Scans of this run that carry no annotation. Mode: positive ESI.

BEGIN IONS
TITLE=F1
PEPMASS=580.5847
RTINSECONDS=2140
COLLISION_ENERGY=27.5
91.949 3
240.967 2
494.183 2
520.529 100
526.581 3
END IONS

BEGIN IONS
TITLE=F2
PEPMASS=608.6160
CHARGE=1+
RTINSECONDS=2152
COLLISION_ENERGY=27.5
60.951 6
91.954 8
111.942 3
156.189 3
181.798 3
226.784 3
548.561 100
END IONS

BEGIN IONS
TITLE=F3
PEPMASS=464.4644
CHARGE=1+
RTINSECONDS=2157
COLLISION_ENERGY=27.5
91.948 3
91.953 5
111.921 3
139.018 3
464.466 100
END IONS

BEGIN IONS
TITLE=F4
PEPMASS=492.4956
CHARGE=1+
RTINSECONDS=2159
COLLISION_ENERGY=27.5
69.953 4
91.947 5
91.953 12
309.264 4
433.850 5
492.497 100
END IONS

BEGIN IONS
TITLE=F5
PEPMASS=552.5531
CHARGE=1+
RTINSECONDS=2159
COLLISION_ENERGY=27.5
91.952 3
492.497 100
END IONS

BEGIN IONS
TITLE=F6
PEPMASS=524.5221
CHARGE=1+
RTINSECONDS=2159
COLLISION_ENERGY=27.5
91.951 4
360.841 3
464.466 100
END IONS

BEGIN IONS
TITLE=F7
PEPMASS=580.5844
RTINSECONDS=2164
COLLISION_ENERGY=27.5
91.953 4
117.887 2
276.208 2
295.045 2
393.807 2
483.895 3
520.449 3
520.529 100
END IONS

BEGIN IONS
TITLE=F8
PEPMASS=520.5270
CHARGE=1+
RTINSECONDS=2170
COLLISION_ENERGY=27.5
55.029 8
79.038 8
91.950 19
91.955 11
223.758 11
251.993 11
344.992 10
520.529 100
END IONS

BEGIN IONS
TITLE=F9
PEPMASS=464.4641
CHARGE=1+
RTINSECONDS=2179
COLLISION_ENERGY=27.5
51.067 3
91.950 7
169.979 3
404.249 3
464.466 100
END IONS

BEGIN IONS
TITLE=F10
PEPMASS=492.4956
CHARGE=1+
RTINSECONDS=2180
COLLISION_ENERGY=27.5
85.008 4
87.084 4
91.952 11
110.875 4
294.692 5
375.201 5
405.485 5
492.498 100
END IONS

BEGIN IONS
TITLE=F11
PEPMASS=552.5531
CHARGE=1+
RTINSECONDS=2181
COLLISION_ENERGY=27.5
91.950 3
492.497 100
END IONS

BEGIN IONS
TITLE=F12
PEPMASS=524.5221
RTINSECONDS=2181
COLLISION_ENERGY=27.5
91.950 4
405.840 2
464.466 100
524.520 2
END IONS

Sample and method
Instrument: Thermo Q Exactive Orbitrap
Study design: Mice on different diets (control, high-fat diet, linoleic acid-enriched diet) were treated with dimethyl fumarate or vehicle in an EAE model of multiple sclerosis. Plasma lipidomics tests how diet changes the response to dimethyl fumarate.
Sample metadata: run type: pooled QC; material: Blood (plasma); chromatography: Reversed phase; Thermo Acclaim C30 (150 x 2.1mm,3um)
Dataset: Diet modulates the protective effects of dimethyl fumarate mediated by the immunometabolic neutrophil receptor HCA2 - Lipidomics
